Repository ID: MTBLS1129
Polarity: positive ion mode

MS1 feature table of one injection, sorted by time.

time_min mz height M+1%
4.19 576.349 3.8e4 -
4.19 580.798 3.8e4 -
4.19 582.216 3.8e4 -
4.19 581.643 3.7e4 -
4.19 796.898 3.7e4 -
4.19 664.736 3.5e4 81
4.19 579.484 3.4e4 -
4.19 806.695 3.4e4 -
4.19 579.631 3.3e4 -
4.19 570.065 3.3e4 -
4.19 675.595 3.2e4 -
4.19 578.635 3.2e4 -
4.19 664.092 3.2e4 -
4.19 676.736 3.1e4 60
4.19 664.908 2.9e4 -
4.19 578.086 2.9e4 -
4.19 798.093 2.7e4 -
4.19 574.367 2.4e4 -
4.19 797.493 2.4e4 -
4.19 807.688 2.3e4 -
4.19 991.361 2.3e4 106
4.19 805.899 2.2e4 -
4.19 572.353 2.2e4 -
4.19 676.893 2.2e4 -
4.19 578.485 2.2e4 -
4.19 670.739 2.0e4 -
4.19 579.331 2.0e4 -
4.20 588.364 6.0e4 -
4.20 588.218 5.9e4 -
4.20 581.790 5.4e4 -
4.20 587.796 5.3e4 -
4.20 681.597 5.0e4 65
4.20 588.503 5.0e4 -
4.20 675.915 5.0e4 82
4.20 581.084 4.6e4 -
4.20 578.936 4.5e4 -
4.20 586.798 4.5e4 -
4.20 582.640 4.5e4 -
4.20 582.779 4.4e4 -
4.20 588.792 4.1e4 -
4.20 587.942 3.8e4 -
4.20 585.785 3.8e4 -
4.20 584.939 3.5e4 -
4.20 814.507 3.2e4 -
4.20 674.096 3.2e4 137
4.20 678.755 3.1e4 -
4.20 588.642 3.1e4 -
4.20 591.643 2.9e4 -
4.20 806.492 2.9e4 -
4.20 585.637 2.8e4 -
4.20 684.241 2.4e4 -
4.20 814.302 2.4e4 -
4.20 583.484 2.2e4 -
4.20 577.633 2.0e4 -
4.20 689.760 5.9e4 -
4.20 594.511 5.4e4 -
4.20 593.657 5.0e4 -
4.20 594.087 5.0e4 -
4.20 593.098 4.9e4 -
4.20 689.924 4.8e4 43
4.20 594.795 4.8e4 -
4.20 683.255 4.8e4 66
4.20 586.945 4.6e4 -
4.20 682.252 4.6e4 133
4.20 582.075 4.5e4 -
4.20 681.767 4.4e4 74
4.20 690.754 4.1e4 -
4.20 588.077 4.1e4 -
4.20 600.655 3.9e4 -
4.20 690.588 3.4e4 -
4.20 587.092 3.3e4 -
4.20 590.799 3.2e4 -
4.20 593.246 3.0e4 -
4.20 688.932 3.0e4 95
4.20 824.105 3.0e4 -
4.20 599.521 2.9e4 -
4.20 697.923 2.8e4 -
4.20 824.304 2.8e4 -
4.20 823.314 2.8e4 -
4.20 683.084 2.7e4 155
4.20 815.694 2.5e4 -
4.20 592.947 2.5e4 -
4.20 595.074 2.4e4 -
4.20 824.502 2.4e4 -
4.20 590.945 2.4e4 -
4.20 686.260 2.4e4 -
4.20 688.756 2.2e4 -
4.20 832.120 2.1e4 -
4.20 686.746 1.8e4 -
4.20 596.642 1.7e4 -
4.20 685.251 1.7e4 -
4.21 600.234 5.5e4 -
4.21 600.801 5.1e4 51
4.21 600.939 4.7e4 -
4.21 689.106 4.4e4 79
4.21 599.950 4.4e4 -
4.21 697.265 4.4e4 -
4.21 697.098 4.0e4 86
4.21 597.799 3.7e4 -
4.21 597.652 3.5e4 -
4.21 607.653 3.4e4 -
4.21 696.438 3.3e4 80
4.21 601.498 3.2e4 -
4.21 606.955 3.2e4 -
4.21 698.094 3.0e4 -
4.21 591.507 2.9e4 -
4.21 696.611 2.7e4 -
4.21 600.516 2.6e4 -
4.21 599.670 2.5e4 -
4.21 599.803 2.5e4 -
4.21 597.952 2.5e4 -
4.21 596.950 2.5e4 -
4.21 609.662 2.4e4 -
4.21 604.648 2.3e4 -
4.21 603.803 2.0e4 -
4.21 696.761 2.0e4 -
4.21 604.495 1.9e4 -
4.21 693.764 1.9e4 -
4.21 705.593 1.7e4 -
4.21 831.920 1.7e4 -
4.21 842.115 1.5e4 -
4.21 606.523 5.4e4 -
4.21 606.665 4.7e4 -
4.21 606.379 4.3e4 -
4.21 607.230 4.3e4 -
4.21 704.614 3.9e4 -
4.21 606.807 3.9e4 -
4.21 607.090 3.7e4 -
4.21 605.959 3.7e4 -
4.21 600.374 3.4e4 -
4.21 711.769 3.2e4 -
4.21 703.776 3.0e4 -
4.21 703.613 2.9e4 -
4.21 607.371 2.9e4 -
4.21 607.803 2.9e4 -
4.21 605.669 2.8e4 -
4.21 705.266 2.7e4 -
4.21 711.941 2.6e4 46
4.21 712.766 2.5e4 -
4.21 606.107 2.5e4 -
4.21 704.269 2.4e4 -
4.21 705.428 2.1e4 -
4.21 833.109 2.0e4 -
4.21 841.713 1.9e4 -
4.21 615.810 1.8e4 -
4.21 616.380 1.7e4 -
4.21 841.918 1.7e4 -
4.21 615.956 1.7e4 -
4.21 840.723 1.6e4 -
4.21 841.520 1.5e4 -
4.22 612.811 5.6e4 44
4.22 618.963 5.3e4 60
4.22 612.667 4.7e4 -
4.22 613.518 4.2e4 -
4.22 612.961 4.2e4 -
4.22 619.667 4.0e4 -
4.22 613.660 3.9e4 -
4.22 613.376 3.7e4 -
4.22 619.239 3.5e4 -
4.22 611.960 3.3e4 -
4.22 612.110 3.2e4 63
4.22 612.527 3.2e4 -
4.22 719.279 3.1e4 51
4.22 618.820 3.0e4 -
4.22 704.432 2.4e4 -
4.22 613.234 2.4e4 -
4.22 719.111 2.3e4 81
4.22 711.116 2.3e4 -
4.22 613.947 2.2e4 -
4.22 711.280 2.0e4 -
4.22 625.672 2.0e4 -
4.22 718.282 1.9e4 -
4.22 612.257 1.9e4 -
4.22 614.087 1.8e4 -
4.22 620.508 1.8e4 -
4.22 620.659 1.8e4 57
4.22 622.950 1.8e4 -
4.22 623.359 1.8e4 -
4.22 618.536 1.7e4 -
4.22 719.938 1.7e4 -
4.22 614.504 1.6e4 -
4.22 859.330 1.6e4 -
4.22 620.376 1.5e4 -
4.22 712.271 1.3e4 195
4.22 849.930 1.2e4 -
4.22 622.113 1.1e4 -
4.23 619.110 4.3e4 -
4.23 619.809 3.3e4 -
4.23 626.100 3.1e4 -
4.23 625.390 3.1e4 -
4.23 625.529 2.4e4 -
4.23 626.243 2.4e4 -
4.23 625.115 2.3e4 -
4.23 625.814 2.2e4 -
4.23 616.655 2.1e4 -
4.23 624.537 2.1e4 -
4.23 618.261 2.1e4 -
4.23 619.381 1.9e4 -
4.23 624.821 1.9e4 -
4.23 614.228 1.9e4 -
4.23 631.971 1.9e4 -
4.23 618.115 1.7e4 -
4.23 727.444 1.6e4 -
4.23 859.521 1.6e4 -
4.23 868.133 1.4e4 -
4.23 726.278 1.3e4 141
4.23 634.822 1.0e4 -
4.23 628.965 9.0e3 -
4.23 631.684 2.8e4 -
4.23 625.957 2.7e4 -
4.23 631.821 2.6e4 -
4.23 625.251 2.6e4 -
4.23 630.974 2.4e4 -
4.23 637.974 2.4e4 -
4.23 631.538 2.3e4 -
4.23 632.393 2.1e4 -
4.23 631.119 1.9e4 -
4.23 632.245 1.9e4 -
4.23 726.782 1.8e4 97
4.23 632.104 1.6e4 -
4.23 638.675 1.6e4 -
4.23 725.630 1.6e4 67
4.23 632.538 1.6e4 -
4.23 630.827 1.5e4 -
4.23 733.784 1.5e4 -
4.23 644.398 1.5e4 -
4.23 113.963 1.2e4 -
4.23 639.390 1.1e4 -
4.23 876.937 1.0e4 -
4.23 877.137 9.4e3 -
4.23 627.660 8.2e3 -
4.24 637.824 2.2e4 66
4.24 644.124 1.6e4 -
4.24 733.954 1.6e4 -
4.24 644.259 1.6e4 -
4.24 644.967 1.5e4 -
4.24 644.827 1.5e4 -
4.24 741.291 1.4e4 -
4.24 734.129 1.2e4 -
4.24 637.123 1.2e4 -
4.24 740.462 1.1e4 -
4.24 742.117 1.1e4 -
4.24 749.295 9.9e3 -
4.24 740.296 9.6e3 -
4.24 741.456 8.8e3 -
4.24 571.482 7.8e3 -
4.24 650.692 1.2e4 -
4.24 650.406 1.1e4 -
4.24 572.233 9.7e3 -
4.24 565.979 9.6e3 109
4.24 645.114 9.5e3 -
4.24 649.985 8.9e3 -
4.24 756.795 7.2e3 -
4.24 239.966 6.2e3 -
4.24 756.141 6.0e3 120
4.25 656.840 1.2e4 -
4.25 576.985 1.0e4 79
4.25 656.983 9.0e3 -
4.25 657.402 8.0e3 -
4.25 748.298 7.7e3 -
4.25 657.547 6.8e3 -
4.25 272.933 6.4e3 -
4.25 588.246 5.8e3 -
4.25 583.240 5.7e3 -
4.25 231.907 6.4e3 -
4.26 760.585 8.7e3 -
4.27 851.869 9.1e3 -
4.27 929.402 7.6e3 -
4.27 290.074 7.1e3 -
4.28 479.144 2.4e4 18
4.28 929.218 9.9e3 -
4.29 202.218 8.3e3 -
4.30 929.130 9.3e3 -
4.31 272.936 6.1e3 -
4.32 261.110 2.9e4 -
4.32 279.096 6.5e3 -
4.35 160.987 6.5e3 -
4.38 337.253 3.3e4 23
4.38 485.291 3.0e4 56
4.38 448.306 2.8e4 24
4.38 412.493 2.7e4 -
4.38 243.631 2.2e4 28
4.38 430.506 1.6e4 -
4.38 510.280 1.5e4 25
4.38 244.648 1.3e4 42
4.38 273.149 1.1e4 29
4.38 255.137 8.6e3 -
4.38 319.239 8.5e3 -
4.38 279.092 7.8e3 -
4.38 292.122 7.0e3 34
4.38 782.563 6.4e3 46
4.38 519.230 6.4e3 -
4.38 572.241 6.1e3 -
4.39 414.297 3.2e4 19
4.39 261.643 1.4e4 -
4.39 760.582 9.0e3 43
4.39 264.144 7.7e3 -
4.41 246.154 5.7e4 -
4.48 464.283 3.2e4 25
4.48 279.096 7.3e3 -
4.49 538.251 2.1e4 28
4.49 522.278 6.2e3 32
4.51 298.045 3.4e4 -
4.51 198.940 1.5e4 -
4.51 188.919 1.2e4 -
4.51 316.054 1.2e4 -
4.51 101.950 9.5e3 -
4.52 760.588 8.9e3 39
4.52 272.936 6.5e3 -
4.57 557.222 1.1e4 25
4.59 464.282 2.4e4 26
4.59 538.250 1.7e4 27
4.60 414.298 5.8e3 -
4.60 239.966 6.3e3 -
4.62 338.179 6.9e3 -
4.67 279.092 1.0e4 -
4.67 448.306 1.9e4 26
4.69 272.936 7.5e3 -
4.69 255.942 8.9e3 -
4.70 271.188 8.7e3 -
4.71 231.907 5.9e3 -
4.72 225.195 4.4e4 -
4.72 160.986 6.6e3 -
4.75 292.150 1.5e4 18
4.76 128.019 7.9e3 -
4.76 165.046 6.2e3 20
4.77 156.041 7.8e3 15
4.79 260.169 2.6e4 -
4.80 143.996 2.5e4 -
4.81 130.966 2.1e4 -
4.83 224.124 2.5e4 24
4.83 447.239 1.5e4 24
4.83 233.130 1.2e4 23
4.83 493.244 1.1e4 26
4.83 353.156 1.1e4 20
4.83 235.633 9.6e3 -
4.83 488.267 6.1e3 -
4.84 244.638 2.4e4 33
4.84 431.275 1.2e4 29
4.86 309.131 2.4e4 13
4.86 365.278 9.2e3 -
4.87 272.936 6.8e3 -
4.90 299.183 1.8e4 -
4.90 760.582 9.7e3 -
4.91 432.310 4.7e4 23
4.91 244.638 3.5e4 30
4.91 414.507 2.9e4 8
4.91 265.150 1.9e4 30
4.91 253.642 1.6e4 29
4.91 256.145 8.8e3 29
4.91 247.138 8.8e3 35
4.91 534.271 6.1e3 33
4.91 235.633 1.2e4 30
4.91 339.268 1.2e4 26
4.92 230.246 3.7e4 15
4.95 239.966 7.2e3 -
4.97 614.182 1.6e4 33
4.97 684.159 6.1e3 39
4.98 616.426 1.7e4 -
4.98 700.129 7.1e3 41
4.98 231.907 5.7e3 -
4.98 288.291 7.7e3 20
5.01 298.045 3.4e4 -
5.01 241.981 1.8e4 -
5.01 188.918 9.5e3 -
5.01 280.097 7.6e3 -
5.02 414.508 2.8e4 -
5.02 265.150 2.5e4 26
5.02 256.145 1.7e4 28
5.02 253.642 1.5e4 -
5.02 339.267 1.2e4 25
5.02 469.294 8.8e3 58
5.02 244.638 4.1e4 -
5.03 272.257 7.6e3 -
5.06 200.237 2.1e4 14
5.07 128.950 1.1e4 -
5.08 239.966 7.1e3 -
5.08 288.291 2.9e4 18
5.09 272.936 7.0e3 -
5.11 491.228 2.9e4 22
5.11 535.205 1.3e4 25
5.11 255.945 1.0e4 -
5.11 318.106 9.7e3 15
5.11 215.158 2.7e4 -
5.15 142.976 3.1e4 -
5.16 214.252 9.3e3 -
5.17 274.182 8.4e3 -
5.20 97.992 3.6e4 -
5.23 714.984 1.2e4 112
5.23 344.281 8.1e3 -
5.24 255.945 1.1e4 -
5.28 158.960 9.1e3 -
5.29 272.933 8.1e3 -
5.29 184.002 1.1e4 -
5.32 174.127 1.8e4 12
5.32 280.263 1.4e4 18
5.33 387.322 4.6e4 19
5.34 324.235 7.6e3 22
5.35 158.027 2.3e4 -
5.36 110.008 1.4e4 -
